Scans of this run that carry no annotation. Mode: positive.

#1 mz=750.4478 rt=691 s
BEGIN PEAKS
(709.3788 100.0)
(710.3828 42.0)
(711.3753 31.6)
(712.3816 24.6)
(747.8509 20.3)
(746.8468 11.5)
(693.3511 10.4)
(748.8536 8.5)
(494.5650 6.2)
(713.3881 5.9)
(748.4319 5.8)
(456.3827 4.9)
(707.0116 4.8)
(746.5438 4.7)
(214.0786 4.5)
(330.1702 4.5)
(711.2689 4.3)
(577.3605 4.2)
(173.0730 4.0)
(377.2571 4.0)
(522.6013 4.0)
(695.3536 4.0)
(419.2067 3.9)
(696.3489 3.9)
(495.5647 3.8)
(514.9009 3.8)
(265.1409 3.7)
(329.1188 3.7)
(478.2858 3.7)
(543.8352 3.7)
(553.3250 3.7)
(668.5568 3.6)
(680.4542 3.6)
(703.6238 3.6)
(286.9250 3.5)
(683.4319 3.5)
END PEAKS

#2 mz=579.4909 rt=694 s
BEGIN PEAKS
(577.5123 100.0)
(282.3206 77.9)
(576.9119 77.9)
(527.3612 76.5)
(306.8924 75.0)
(311.9225 72.1)
(447.4126 69.1)
(480.5061 69.1)
(576.5281 69.1)
(313.2173 67.7)
(284.2995 66.2)
(577.3598 66.2)
(142.9370 64.7)
(223.1997 64.7)
(185.1735 63.3)
(279.1908 63.3)
(311.2121 63.3)
(576.4097 63.3)
(214.1686 58.8)
(310.2203 57.3)
(533.3188 57.3)
(535.3797 57.3)
(577.2833 57.3)
(484.1655 54.4)
(577.3942 54.4)
(510.5673 44.1)
END PEAKS

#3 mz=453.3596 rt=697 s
BEGIN PEAKS
(187.0370 100.0)
(188.0388 18.4)
(172.8743 13.7)
(413.2716 10.6)
(245.1478 10.4)
(133.0206 10.0)
(371.1638 9.6)
(409.0387 9.6)
(440.3658 9.4)
(123.1201 9.2)
(451.4131 9.2)
(451.3643 9.0)
(295.1067 8.8)
(368.9893 8.8)
(419.7575 8.8)
(421.1408 8.6)
(189.0475 8.2)
(228.2681 8.0)
(385.3012 8.0)
(397.2835 7.8)
(439.1014 7.8)
(205.0435 7.6)
(336.9234 7.3)
(378.1516 7.3)
(450.4834 7.3)
(451.2031 7.3)
(242.2791 7.1)
(257.2649 7.1)
(390.2938 7.1)
(451.2714 5.5)
END PEAKS

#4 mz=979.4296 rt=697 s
BEGIN PEAKS
(502.4940 100.0)
(811.4717 48.2)
(503.4977 33.3)
(494.5614 21.2)
(495.5700 20.5)
(812.4495 18.5)
(942.7252 17.8)
(555.1669 15.1)
(226.9502 14.2)
(569.3702 13.3)
(977.6782 11.9)
(540.8750 11.5)
(634.8932 11.0)
(680.2994 11.0)
(935.8920 10.6)
(522.5886 10.4)
(313.1723 10.1)
(497.3533 10.1)
(735.5619 9.9)
(407.2175 9.7)
(583.2606 9.7)
(663.4374 9.5)
(977.8848 9.5)
(273.1824 9.2)
(551.3894 9.2)
(867.5004 9.2)
(883.2325 9.2)
(336.2078 9.0)
(520.2211 9.0)
(651.4719 9.0)
(241.1541 8.8)
(381.4243 8.8)
(563.4500 8.8)
(798.6691 8.8)
(941.7102 8.8)
(942.6895 8.8)
END PEAKS

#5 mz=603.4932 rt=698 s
BEGIN PEAKS
(601.4586 100.0)
(601.3604 77.7)
(601.4354 68.0)
(533.0551 63.1)
(601.5174 61.2)
(502.4913 59.3)
(302.2368 54.4)
(348.3542 53.4)
(115.1093 52.4)
(186.1289 52.4)
(600.3837 52.4)
(570.3408 51.5)
(601.8801 50.5)
(122.1002 49.5)
(248.1957 47.6)
(255.9076 47.6)
(570.8732 47.6)
(601.4254 45.6)
(319.2170 43.7)
(375.2552 43.7)
(469.4246 43.7)
(232.1971 42.7)
(362.2589 42.7)
(387.1873 42.7)
(439.1567 42.7)
(520.2361 42.7)
(200.9600 41.7)
(583.3986 40.8)
(558.4084 39.8)
(122.0540 38.8)
(420.7908 38.8)
(327.1986 37.9)
(458.3281 37.9)
(543.3455 37.9)
(583.0334 37.9)
(195.0988 36.9)
END PEAKS

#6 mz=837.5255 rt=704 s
BEGIN PEAKS
(291.1930 100.0)
(226.9534 97.7)
(585.4461 92.0)
(634.8696 89.7)
(834.6150 89.7)
(835.5807 87.4)
(430.9150 78.2)
(583.2589 77.0)
(522.5948 71.3)
(566.8904 71.3)
(551.5095 69.0)
(613.4698 69.0)
(702.8590 69.0)
(770.8566 65.5)
(277.1815 63.2)
(312.2008 62.1)
(835.4418 62.1)
(294.2183 60.9)
(598.3972 60.9)
(584.2381 57.5)
(293.1236 56.3)
(437.2889 54.1)
(360.2795 52.9)
(769.1947 52.9)
(834.7913 52.9)
(637.4173 51.7)
(149.0929 50.6)
(769.5996 50.6)
(586.4510 49.5)
(835.3704 49.5)
(687.5588 48.3)
(705.3884 48.3)
(738.4894 48.3)
(359.3094 47.1)
(816.1012 47.1)
(498.9109 44.8)
END PEAKS

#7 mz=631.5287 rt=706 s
BEGIN PEAKS
(430.9111 100.0)
(629.4708 96.0)
(628.4330 92.7)
(226.9488 88.0)
(629.5198 78.7)
(362.9257 68.7)
(629.3014 48.7)
(249.1464 44.7)
(158.9715 38.7)
(629.5591 38.7)
(331.2234 34.7)
(628.0917 34.7)
(214.1485 33.3)
(185.1324 32.0)
(403.2391 31.3)
(629.8680 31.3)
(247.1331 30.7)
(544.4341 30.7)
(354.1487 30.0)
(431.4036 30.0)
(483.3433 30.0)
(95.0835 29.3)
(166.1278 28.7)
(627.3185 28.0)
(329.2452 27.4)
(250.1581 26.7)
(263.1583 26.7)
(306.2134 26.7)
(497.8578 26.7)
(362.2235 26.0)
(463.3589 26.0)
(294.9457 25.3)
(311.2661 25.3)
(206.0892 24.7)
(267.1928 24.7)
(379.1854 24.7)
END PEAKS

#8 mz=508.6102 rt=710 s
BEGIN PEAKS
(439.1472 100.0)
(478.8654 93.8)
(506.5380 85.2)
(506.5745 79.1)
(506.8188 64.2)
(271.3221 61.8)
(506.0861 60.5)
(324.3566 59.3)
(506.1649 58.0)
(493.2379 56.8)
(226.9531 55.6)
(170.9487 54.3)
(285.2928 54.3)
(505.3217 54.3)
(437.2643 53.1)
(445.7903 53.1)
(252.7144 51.9)
(464.4960 51.9)
(397.8707 50.6)
(493.5428 50.6)
(254.2859 49.4)
(456.7732 49.4)
(494.4850 49.4)
(313.1758 48.2)
(378.3290 48.2)
(440.1528 48.2)
(256.2891 46.9)
(341.8211 46.9)
(468.5054 46.9)
(171.0606 45.7)
(368.0686 45.7)
(505.4623 45.7)
END PEAKS

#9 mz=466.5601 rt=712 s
BEGIN PEAKS
(227.0030 100.0)
(463.3785 70.9)
(406.3908 65.1)
(182.0999 64.0)
(410.3403 58.2)
(139.1444 53.5)
(409.3008 51.2)
(464.3951 47.7)
(394.2615 46.5)
(416.4263 44.2)
(167.1927 43.0)
(405.4445 43.0)
(463.4202 43.0)
(428.2960 41.9)
(464.4789 37.2)
END PEAKS

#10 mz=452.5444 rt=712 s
BEGIN PEAKS
(384.8106 100.0)
(358.1584 63.1)
(450.4382 63.1)
(450.4931 63.1)
(431.3701 55.4)
(386.2683 53.9)
END PEAKS

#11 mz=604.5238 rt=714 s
BEGIN PEAKS
(602.8213 100.0)
(347.4290 52.5)
(264.2969 51.5)
(573.6127 51.5)
(215.0916 49.5)
(501.6087 49.5)
(565.4138 47.5)
(520.8320 46.5)
(182.9833 44.4)
(352.9642 44.4)
(400.2968 44.4)
(343.0278 40.4)
(602.8885 40.4)
(149.1671 38.4)
(266.0959 38.4)
(507.7438 38.4)
(601.1765 37.4)
(292.3450 36.4)
(363.4411 34.3)
(227.0625 32.3)
(602.7038 32.3)
(362.4436 28.3)
END PEAKS

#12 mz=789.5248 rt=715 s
BEGIN PEAKS
(563.6015 100.0)
(564.6075 77.2)
(353.3511 27.8)
(325.3135 25.1)
(786.2389 24.1)
(481.4278 22.5)
(565.6105 21.9)
(326.3216 19.8)
(787.8157 18.5)
(354.3531 17.7)
(786.9306 15.6)
(709.5511 15.3)
(290.2983 15.1)
(529.5031 15.1)
(323.1124 13.8)
(231.0598 13.5)
(787.6952 13.5)
(746.0270 13.0)
(124.1169 12.7)
(249.0902 12.4)
(417.3646 12.4)
(522.7314 12.4)
(605.6401 12.4)
(564.2809 11.9)
(169.0851 11.6)
(349.3259 11.6)
(374.2814 11.6)
(550.5414 11.6)
(166.0091 11.1)
(235.9769 11.1)
(336.3365 11.1)
(499.0378 11.1)
(687.5793 11.1)
(787.7591 11.1)
(207.1120 10.8)
(225.1764 10.8)
END PEAKS

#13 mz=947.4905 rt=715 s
BEGIN PEAKS
(811.6573 100.0)
(812.6659 64.8)
(813.6660 30.9)
(943.8953 17.6)
(880.6650 15.5)
(233.0000 14.7)
(879.6675 11.7)
(585.3945 10.6)
(227.0103 10.3)
(104.8735 9.9)
(901.6398 9.4)
(557.3383 9.1)
(814.6810 9.1)
(944.0302 9.1)
(584.4021 8.9)
(273.2516 7.9)
(945.5621 7.4)
(943.9516 7.3)
(289.2096 7.0)
(329.1013 6.8)
(583.4085 6.8)
(347.1013 6.7)
(531.3733 6.7)
(812.4993 6.7)
(148.9650 6.5)
(199.0152 6.5)
(522.7156 6.5)
(605.6136 6.5)
(655.6032 6.5)
(797.1528 6.4)
(813.2326 6.4)
(201.0052 6.2)
(285.2340 6.2)
(515.6810 6.2)
(638.4327 6.2)
(901.8615 6.2)
END PEAKS

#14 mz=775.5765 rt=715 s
BEGIN PEAKS
(519.4194 100.0)
(497.4302 98.4)
(522.7188 83.5)
(498.4445 60.9)
(637.5566 51.1)
(773.6867 48.9)
(773.0457 47.4)
(773.8297 45.9)
(772.6833 45.1)
(282.1934 40.6)
(319.8448 40.6)
(141.8864 37.6)
(474.4791 36.8)
(764.8445 36.8)
(313.3571 36.1)
(771.6730 36.1)
(240.1255 35.3)
(438.1528 35.3)
(704.6081 35.3)
(241.1227 34.6)
(257.3096 33.8)
(335.3510 33.8)
(601.3599 33.1)
(727.6641 33.1)
(113.1339 32.3)
(118.1526 32.3)
(432.3563 32.3)
(441.8768 32.3)
(443.2417 32.3)
(548.4606 31.6)
(363.0126 30.8)
(460.4640 30.8)
(495.6807 30.8)
(639.3218 30.8)
(658.7666 30.8)
(766.4415 30.8)
END PEAKS

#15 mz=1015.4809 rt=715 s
BEGIN PEAKS
(811.6553 100.0)
(812.6618 39.8)
(879.6647 27.3)
(813.6594 20.4)
(522.7267 15.8)
(947.6742 14.3)
(345.1004 13.2)
(524.7280 12.9)
(583.3831 11.7)
(969.6458 11.3)
(685.5927 9.5)
(881.6684 9.3)
(468.4290 8.4)
(814.4406 8.0)
(523.7227 7.8)
(880.6719 7.8)
(499.0585 7.5)
(271.0387 7.1)
(353.3437 7.1)
(815.6718 7.1)
(353.2764 6.9)
(309.0456 6.8)
(391.1434 6.8)
(595.3431 6.8)
(624.4283 6.8)
(652.6204 6.8)
(352.3754 6.6)
(556.3626 6.6)
(882.6414 6.6)
(273.2418 6.5)
(359.2267 6.3)
(679.0574 6.3)
(806.7117 6.3)
(541.3524 6.2)
(555.3552 6.2)
(743.8379 6.2)
END PEAKS

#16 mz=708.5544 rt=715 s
BEGIN PEAKS
(495.3829 100.0)
(663.6136 60.7)
(607.5403 43.9)
(551.4587 41.6)
(552.4606 36.5)
(664.6241 29.4)
(496.3902 28.7)
(439.3090 24.4)
(440.3125 15.6)
(705.6365 14.3)
(706.6676 13.8)
(497.4099 13.4)
(608.5402 11.7)
(494.8789 11.5)
(575.1309 9.1)
(424.3446 9.0)
(704.6287 9.0)
(271.1567 8.8)
(159.0019 8.6)
(619.6233 8.6)
(494.9631 8.4)
(397.3795 8.2)
(451.2769 8.2)
(494.2416 8.1)
(672.6519 8.1)
(706.7309 8.1)
(230.0014 7.9)
(147.1572 7.7)
(367.4018 7.7)
(667.4948 7.5)
(383.2261 7.3)
(665.6247 7.3)
(227.0079 7.2)
(496.3445 7.2)
(495.7007 7.0)
(646.6688 7.0)
END PEAKS

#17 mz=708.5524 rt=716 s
BEGIN PEAKS
(495.2656 100.0)
(663.4558 62.2)
(551.3311 50.9)
(664.4554 42.3)
(439.2011 37.4)
(496.2712 32.2)
(552.3278 23.5)
(553.3327 14.0)
(497.2706 13.8)
(665.4572 13.8)
(607.3932 13.4)
(383.1395 12.4)
(440.2044 11.9)
(608.3953 10.0)
(363.1710 6.4)
(704.4489 6.4)
(327.0751 6.1)
(441.2180 6.0)
(706.5820 4.6)
(705.4618 4.3)
(453.3215 4.2)
(476.3772 4.0)
(226.9409 3.8)
(644.4312 3.8)
(690.6303 3.8)
(706.4755 3.8)
(262.1198 3.8)
(664.1545 3.6)
(291.1474 3.5)
(426.1991 3.5)
(236.1521 3.4)
(280.1996 3.4)
(665.3859 3.4)
(680.9476 3.4)
(705.8006 3.4)
(370.8951 3.3)
END PEAKS

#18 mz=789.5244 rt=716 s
BEGIN PEAKS
(563.4635 100.0)
(564.4650 38.4)
(325.2359 35.3)
(130.1597 26.3)
(123.0931 25.5)
(565.4723 22.6)
(122.0956 22.5)
(249.0075 17.8)
(130.1034 17.1)
(686.4387 17.1)
(230.9939 16.1)
(495.2637 15.2)
(496.2784 15.2)
(353.2672 12.9)
(691.5092 12.7)
(313.2718 12.5)
(326.2392 11.1)
(125.1004 10.9)
(158.9659 10.7)
(226.9543 10.6)
(228.9630 10.2)
(387.9694 10.2)
(224.0691 10.0)
(124.0925 9.8)
(327.2263 9.8)
(787.4592 9.4)
(125.1198 9.2)
(439.2010 8.8)
(787.5701 8.8)
(206.9956 8.6)
(354.2649 8.6)
(635.4647 8.6)
(738.4893 8.6)
(745.1669 8.6)
(259.7186 8.4)
(512.3889 8.4)
END PEAKS

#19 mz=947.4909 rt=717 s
BEGIN PEAKS
(811.4626 100.0)
(812.4645 61.4)
(813.4602 28.1)
(879.4478 18.0)
(880.4458 11.6)
(814.4677 11.5)
(555.2216 9.0)
(882.4484 8.1)
(864.4777 7.1)
(943.7121 7.0)
(281.1498 6.7)
(534.2346 6.7)
(390.3484 6.6)
(669.1849 6.6)
(881.4552 6.6)
(944.7570 6.5)
(287.1527 6.3)
(287.1117 6.2)
(294.9389 6.2)
(586.3708 6.2)
(345.0232 5.9)
(327.0139 5.7)
(364.0666 5.7)
(288.1027 5.6)
(232.9454 5.4)
(281.1750 5.4)
(335.0918 5.4)
(368.9583 5.4)
(503.2317 5.4)
(595.2079 5.4)
(688.4512 5.4)
(842.1901 5.4)
(901.4310 5.4)
(903.5261 5.4)
(945.9570 5.4)
(281.1097 5.3)
END PEAKS

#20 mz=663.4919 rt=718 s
BEGIN PEAKS
(439.2021 100.0)
(607.3928 94.3)
(495.2647 90.5)
(496.2711 78.8)
(661.4542 52.7)
(551.3289 49.0)
(440.2080 46.5)
(383.1391 33.5)
(608.3941 28.5)
(661.5963 20.2)
(552.3263 20.0)
(327.0716 18.3)
(226.9487 16.7)
(497.2791 16.0)
(597.0447 14.7)
(307.1067 14.2)
(362.9290 14.2)
(396.2130 14.2)
(494.5599 14.2)
(256.1297 13.7)
(626.3472 12.5)
(534.5016 12.2)
(324.0698 12.0)
(147.1167 11.7)
(318.1928 11.5)
(116.0718 11.2)
(660.3906 11.2)
(177.1813 10.8)
(280.2663 10.5)
(661.3198 10.3)
(439.2637 10.0)
(540.2218 10.0)
(660.7629 10.0)
(136.0350 9.7)
(308.1144 9.7)
(384.1357 9.7)
END PEAKS

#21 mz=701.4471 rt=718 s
BEGIN PEAKS
(698.9882 100.0)
(226.9518 76.1)
(698.4811 68.3)
(699.4838 60.0)
(430.9155 59.0)
(685.4285 42.9)
(158.9650 37.1)
(498.9046 37.1)
(635.4344 32.2)
(566.8950 31.2)
(699.5741 31.2)
(362.9294 24.9)
(430.3257 24.4)
(696.6212 24.4)
(637.4143 23.9)
(696.1328 23.9)
(638.4075 22.4)
(90.9781 21.9)
(644.4455 21.9)
(664.9500 21.9)
(431.0030 21.0)
(697.4460 21.0)
(697.6247 21.0)
(363.9262 20.5)
(439.2345 20.5)
(95.0855 20.0)
(621.3370 20.0)
(673.5267 20.0)
(489.4440 19.5)
(641.5742 19.5)
(360.8199 19.0)
(364.9368 19.0)
(669.9472 19.0)
(421.2222 18.5)
(663.4472 18.5)
(159.9661 18.0)
END PEAKS

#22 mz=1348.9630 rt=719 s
BEGIN PEAKS
(685.4365 100.0)
(686.4373 49.0)
(687.4407 9.9)
(811.4587 4.7)
(691.5291 4.0)
(687.5796 3.9)
(366.3897 3.7)
(880.4514 3.6)
(226.9535 3.2)
(624.8777 3.2)
(1269.6366 3.1)
(727.4642 3.0)
END PEAKS

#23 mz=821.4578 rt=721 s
BEGIN PEAKS
(685.4335 100.0)
(686.4384 35.6)
(161.1082 17.5)
(817.5221 15.3)
(687.4296 14.0)
(819.5883 12.1)
(162.1150 11.4)
(818.5945 11.0)
(477.3023 10.3)
(751.5192 10.3)
(819.7142 10.3)
(224.1284 9.9)
(157.0844 9.7)
(818.4766 9.7)
(135.0941 9.5)
(156.0785 9.3)
(164.1381 9.3)
(488.3254 9.3)
(324.2019 9.1)
(572.2550 9.1)
(642.8643 8.8)
(663.4529 8.8)
(158.1013 8.6)
(163.1205 8.6)
(786.0525 8.6)
(685.5192 8.4)
(817.8009 8.4)
(226.9534 8.2)
(278.1677 8.2)
(557.2731 8.2)
(819.0762 8.2)
(208.1798 8.0)
(618.3684 8.0)
(331.1072 7.8)
(465.5242 7.8)
(579.3030 7.8)
END PEAKS

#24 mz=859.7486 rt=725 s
BEGIN PEAKS
(583.2554 100.0)
(757.6017 96.7)
(226.9501 58.7)
(858.2438 57.9)
(687.5647 50.4)
(607.2457 48.8)
(856.7259 47.1)
(525.3856 43.0)
(158.9650 42.1)
(319.1523 41.3)
(857.6185 40.5)
(222.1580 38.8)
(372.9718 38.8)
(563.4737 38.8)
(573.4806 38.8)
(758.6077 38.8)
(449.3227 38.0)
(856.5543 38.0)
(561.4019 37.2)
(857.2075 37.2)
(759.5397 36.4)
(811.5490 36.4)
(282.0986 35.5)
(387.2059 35.5)
(262.9359 34.7)
(280.1933 34.7)
(333.2442 34.7)
(379.2664 34.7)
(676.4380 34.7)
(768.5609 34.7)
(196.1700 33.9)
(686.4537 33.9)
(773.4180 33.9)
(501.1541 33.1)
(604.4885 33.1)
(794.5017 33.1)
END PEAKS

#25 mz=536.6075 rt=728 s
BEGIN PEAKS
(534.5654 100.0)
(534.5862 92.4)
(533.3374 81.5)
(226.9499 80.6)
(533.5776 63.9)
(527.0283 57.1)
(284.2949 55.5)
(533.4232 52.9)
(333.9271 50.4)
(526.7314 47.1)
(532.8555 43.7)
(533.4626 43.7)
(232.1447 42.8)
(467.2566 42.0)
(534.8925 42.0)
(228.2318 41.2)
(515.9581 41.2)
(451.3491 39.5)
(533.8204 38.7)
(263.1357 37.8)
(310.1961 37.8)
(461.0272 37.8)
(529.8692 37.8)
(283.2893 37.0)
(470.7258 36.1)
(473.3633 36.1)
(478.5364 36.1)
(207.1763 35.3)
(256.2697 35.3)
(334.8623 35.3)
(357.3466 35.3)
(431.3829 35.3)
(495.2970 35.3)
(520.5746 35.3)
(238.1593 34.4)
(280.2828 34.4)
END PEAKS

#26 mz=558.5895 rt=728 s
BEGIN PEAKS
(556.5358 100.0)
(142.9372 57.6)
(218.9187 44.9)
(216.9197 42.4)
(555.3538 40.7)
(522.2787 39.8)
(326.8843 38.1)
(332.2564 38.1)
(549.6705 38.1)
(226.9438 37.3)
(261.1584 37.3)
(537.3345 37.3)
(196.0471 36.4)
(295.7939 36.4)
(170.1195 35.6)
(326.3484 35.6)
(279.9798 34.8)
(192.0580 33.9)
(425.1520 33.9)
(554.5850 33.9)
(245.0696 33.1)
(263.1260 33.1)
(337.9173 33.1)
(357.1548 33.1)
(502.3882 32.2)
(555.8463 32.2)
(288.9173 31.4)
(294.9320 31.4)
(175.1106 30.5)
(291.1541 30.5)
END PEAKS

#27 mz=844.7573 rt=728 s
BEGIN PEAKS
(841.6865 100.0)
(842.6988 69.1)
(840.4898 57.7)
(293.2099 53.8)
(841.4996 51.9)
(587.4604 46.5)
(585.4509 39.8)
(239.2354 26.5)
(291.1910 25.5)
(842.4975 22.9)
(522.5942 21.7)
(840.6026 20.7)
(552.4968 20.4)
(615.4918 19.8)
(586.4504 19.4)
(841.5746 19.4)
(189.0856 18.5)
(812.4767 18.5)
(259.1000 17.8)
(637.4247 17.5)
(113.0959 16.6)
(828.6329 16.6)
(196.0360 16.2)
(231.0000 16.2)
(292.1974 16.2)
(181.0885 15.6)
(320.2905 15.6)
(583.2739 15.6)
(604.4877 15.6)
(683.4372 15.6)
(336.9595 15.3)
(561.3550 15.3)
(362.9262 15.0)
(564.4985 15.0)
(664.5083 15.0)
(839.5182 14.7)
END PEAKS

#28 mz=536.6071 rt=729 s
BEGIN PEAKS
(284.2971 100.0)
(534.5598 91.5)
(270.3199 38.9)
(471.7905 38.9)
(482.5317 37.9)
(533.5745 32.7)
(254.2791 26.1)
(376.7933 26.1)
(195.1035 25.6)
(221.1255 25.6)
(264.2601 25.1)
(127.1490 24.6)
(453.7834 24.6)
(373.7093 24.2)
(326.3339 23.7)
(533.3348 23.2)
(394.4202 22.7)
(502.8965 22.7)
(534.3218 22.7)
(256.2663 21.8)
(226.9575 21.3)
(327.2116 21.3)
(476.2031 21.3)
(497.3780 21.3)
(497.9769 20.9)
(533.8179 20.9)
(534.4250 20.9)
(255.2861 20.4)
(282.3148 20.4)
(299.0816 20.4)
(285.2889 19.4)
(362.9243 19.4)
(251.8068 19.0)
(257.0953 18.5)
END PEAKS

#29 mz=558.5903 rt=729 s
BEGIN PEAKS
(492.8261 100.0)
(442.4597 94.3)
(460.2154 94.3)
(555.3582 94.3)
(226.9557 92.5)
(261.1379 83.0)
(542.8562 81.2)
(250.1422 79.3)
(357.1470 79.3)
(422.9553 77.4)
(354.9054 75.5)
(373.1594 73.6)
(288.9374 69.8)
(301.2174 69.8)
(542.4807 69.8)
(362.9660 68.0)
(461.2704 66.0)
(521.7736 66.0)
(556.5438 64.2)
(555.5972 49.1)
END PEAKS

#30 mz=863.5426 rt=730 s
BEGIN PEAKS
(583.2549 100.0)
(861.4821 64.5)
(607.2552 53.5)
(860.6993 52.3)
(608.2448 47.7)
(584.2578 41.3)
(613.4101 40.1)
(861.6287 38.4)
(430.9204 36.6)
(198.1199 36.0)
(378.9092 33.1)
(757.6144 32.6)
(859.6984 32.0)
(379.2812 30.2)
(493.2635 28.5)
(602.5807 27.9)
(590.4396 27.3)
(627.2234 26.7)
(262.9515 26.2)
(573.5173 26.2)
(583.3576 26.2)
(336.9775 25.6)
(623.2899 25.6)
(310.1995 25.0)
(616.4055 25.0)
(213.1216 24.4)
(842.6920 24.4)
(226.9501 23.8)
(339.1290 23.8)
(529.4429 23.8)
(561.2546 23.8)
(573.4077 23.8)
(632.5275 23.8)
(227.9521 23.2)
(472.4542 23.2)
(508.5936 23.2)
END PEAKS

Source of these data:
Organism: Cyanobacteria
MS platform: maXis
Preparation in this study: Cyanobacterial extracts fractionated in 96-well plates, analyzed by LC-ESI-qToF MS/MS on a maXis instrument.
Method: LC-ESI-qToF MS/MS, maXis
Data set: Cyanobacteria
